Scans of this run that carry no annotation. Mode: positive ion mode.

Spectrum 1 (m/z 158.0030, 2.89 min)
big peaks, >50% at m/z 125.0026.
mid-size peaks, 10-50% at m/z 106.9920,97.0077,87.0441.
small peaks, <10% at m/z 78.9972,102.0915,86.0599,158.0039,148.0185.

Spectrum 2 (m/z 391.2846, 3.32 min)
big peaks, >50% at m/z 149.0235.
mid-size peaks, 10-50% at m/z 167.0338.
small peaks, <10% at m/z 121.6510,209.4838.

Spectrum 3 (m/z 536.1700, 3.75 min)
big peaks, >50% at m/z 299.0614.
mid-size peaks, 10-50% at m/z 167.0553,344.9770,91.0574,415.0368,281.0519.
small peaks, <10% at m/z 239.0948,359.0288,283.0308,149.0448,107.0029,134.1772.

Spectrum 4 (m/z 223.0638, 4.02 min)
big peaks, >50% at m/z 149.0237,223.0637.
mid-size peaks, 10-50% at m/z 89.0598,176.9810.
small peaks, <10% at m/z 177.0549,199.9976,167.0706,207.0325,177.1259,195.1239.

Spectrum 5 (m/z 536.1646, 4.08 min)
big peaks, >50% at m/z 299.0610.
mid-size peaks, 10-50% at m/z 167.0555,281.0498,415.0359,344.9753.
small peaks, <10% at m/z 359.0269,91.0575,479.4305,503.1045,275.8134,370.4098.

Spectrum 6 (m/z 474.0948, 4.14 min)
big peaks, >50% at m/z 411.0269.
mid-size peaks, 10-50% at m/z 379.0003,346.9741,364.9845,393.0150,397.0117,316.9630,381.0163.
small peaks, <10% at m/z 332.9589,363.0058,348.9881,334.9740,156.0022,303.2421,320.3955.

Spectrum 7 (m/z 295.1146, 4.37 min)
big peaks, >50% at m/z 295.1146.
mid-size peaks, 10-50% at m/z 172.0970,90.9766.
small peaks, <10% at m/z 254.0999,239.7258.

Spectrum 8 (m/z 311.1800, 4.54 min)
big peaks, >50% at m/z 209.1174,237.1122.
mid-size peaks, 10-50% at m/z 83.0493,255.1232.
small peaks, <10% at m/z 311.1846,293.1745,87.0441,101.0598,89.0599,127.0754,181.1224,233.9354,81.0698,133.0862,181.0494,141.0914.

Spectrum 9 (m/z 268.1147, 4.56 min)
big peaks, >50% at m/z 186.1124,172.0967,101.0597.
mid-size peaks, 10-50% at m/z 87.0441,268.1156.
small peaks, <10% at m/z 200.1291,90.9767,80.9478,181.2243,187.2219,82.0893.

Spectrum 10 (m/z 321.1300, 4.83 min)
big peaks, >50% at m/z 321.1315.
small peaks, <10% at m/z 249.1107.

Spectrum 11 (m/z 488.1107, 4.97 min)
big peaks, >50% at m/z 425.0420,411.0266,139.0423.
mid-size peaks, 10-50% at m/z 439.0575,346.9740,379.0002,364.9846,109.0317,316.9627,393.0155,381.0166,275.0074,363.0060,397.0100,348.9873.
small peaks, <10% at m/z 305.0175,351.0067,332.9948,366.9992,350.9678,293.0173,332.9581,334.9716,260.9917,447.3471,244.9971,291.0027,419.1789,287.9948,377.6711,243.1466.

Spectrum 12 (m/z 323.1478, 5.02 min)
big peaks, >50% at m/z 323.1482.
mid-size peaks, 10-50% at m/z 251.1255.
small peaks, <10% at m/z 149.0237,214.0582,131.1409,91.0029.

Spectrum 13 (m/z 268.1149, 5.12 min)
big peaks, >50% at m/z 186.1126,172.0970,101.0598.
mid-size peaks, 10-50% at m/z 87.0442,268.1165,98.9843.
small peaks, <10% at m/z 245.1723,208.0947,86.0602,90.9763,80.9481,173.9337,192.2177.

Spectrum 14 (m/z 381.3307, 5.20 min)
big peaks, >50% at m/z 381.3302.
mid-size peaks, 10-50% at m/z 145.0431,129.0480.
small peaks, <10% at m/z 363.3205,316.7543,165.9247,210.0976.

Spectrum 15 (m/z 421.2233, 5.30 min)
big peaks, >50% at m/z 421.2224.
mid-size peaks, 10-50% at m/z 321.1438,146.9820.
small peaks, <10% at m/z 221.0553,80.9478,203.0446,375.2519,90.9765,141.0889,216.9234,415.1844,222.2655,165.1272.

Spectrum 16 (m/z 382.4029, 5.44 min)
big peaks, >50% at m/z 382.4030.
small peaks, <10% at m/z 336.8942,145.0425,129.0478,308.8972,341.2061,364.3226,340.3957,87.0441.

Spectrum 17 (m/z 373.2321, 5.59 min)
big peaks, >50% at m/z 327.2272,90.9767.
mid-size peaks, 10-50% at m/z 373.2316.
small peaks, <10% at m/z 184.8901,91.0576,310.2809,284.2654,161.1624.

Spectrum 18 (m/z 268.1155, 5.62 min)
big peaks, >50% at m/z 186.1127,172.0970,101.0598.
mid-size peaks, 10-50% at m/z 87.0442,268.1152.
small peaks, <10% at m/z 208.0950,194.0791,90.9769,86.0601,98.9842,221.9060.

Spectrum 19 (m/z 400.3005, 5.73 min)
big peaks, >50% at m/z 271.1539.
mid-size peaks, 10-50% at m/z 121.0648,89.0599,165.0913,311.2931,337.3093,133.0860.
small peaks, <10% at m/z 383.2786,319.2998,209.1168,109.1009,97.1014,95.0857,319.2642,121.9662,177.1139,81.0700,83.0855,109.0674,123.1158.

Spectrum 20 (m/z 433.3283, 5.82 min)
big peaks, >50% at m/z 433.3286.
mid-size peaks, 10-50% at m/z 387.3244.
small peaks, <10% at m/z 303.2787,102.9550,409.7444.

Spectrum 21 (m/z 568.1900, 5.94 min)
big peaks, >50% at m/z 311.0973,299.0620.
mid-size peaks, 10-50% at m/z 355.0699,91.0573,237.0797,225.0425,359.0299,429.0896,285.0104,89.0599,313.3006,223.0635.
small peaks, <10% at m/z 167.0555,312.2967,95.0852,133.0860,258.0757,227.0245,208.2128,268.9774.

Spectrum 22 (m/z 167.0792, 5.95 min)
big peaks, >50% at m/z 167.0796.
mid-size peaks, 10-50% at m/z 124.0869,125.0907,125.0829,84.9598.
small peaks, <10% at m/z 150.0663,85.0394,77.0056,90.9980,102.9698.

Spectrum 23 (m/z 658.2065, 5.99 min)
big peaks, >50% at m/z 237.0796.
mid-size peaks, 10-50% at m/z 355.0706,299.0615.
small peaks, <10% at m/z 253.0737,91.0574,285.0092,429.0894,89.0598,281.0495,311.0954,359.0322,225.0429,223.0638,251.8337,98.1187.

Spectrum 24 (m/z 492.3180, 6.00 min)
big peaks, >50% at m/z 363.1726.
mid-size peaks, 10-50% at m/z 307.1091,251.0468,419.2337,475.2974.
small peaks, <10% at m/z 254.0137,111.9223.

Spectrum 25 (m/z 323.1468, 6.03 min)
big peaks, >50% at m/z 323.1466.
mid-size peaks, 10-50% at m/z 251.1257.
small peaks, <10% at m/z 165.8624,207.1280,85.0286.

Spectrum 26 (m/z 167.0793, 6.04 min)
big peaks, >50% at m/z 167.0797.
mid-size peaks, 10-50% at m/z 125.0834,125.0892,124.0873.
small peaks, <10% at m/z 87.0442,84.9598,126.0665,139.8952.

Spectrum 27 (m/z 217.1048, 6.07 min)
big peaks, >50% at m/z 217.1047.
mid-size peaks, 10-50% at m/z 80.9480,148.9822.
small peaks, <10% at m/z 90.9766,120.9869,107.9672,159.0901,130.9131,146.1851,138.0936,145.9603.

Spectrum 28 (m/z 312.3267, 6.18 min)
big peaks, >50% at m/z 312.3255.
mid-size peaks, 10-50% at m/z 107.9668,90.9767.
small peaks, <10% at m/z 158.9646,239.1481,133.0859,307.1765,183.1018,89.0600,116.1065.

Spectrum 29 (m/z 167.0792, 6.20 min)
big peaks, >50% at m/z 167.0795.
mid-size peaks, 10-50% at m/z 125.0903,125.0821,87.0440.
small peaks, <10% at m/z 124.0869,88.0473,118.0222,138.9690.

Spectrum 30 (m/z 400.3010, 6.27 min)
big peaks, >50% at m/z 271.1541,121.0648.
mid-size peaks, 10-50% at m/z 89.0597,165.0909,133.0860.
small peaks, <10% at m/z 311.2923,209.1175,383.2809,337.3094,327.7506,91.0546,111.0765,109.1016,162.9981.

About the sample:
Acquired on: Q-Exactive
Run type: blank
Study: Methylobacter Natural Product Discovery
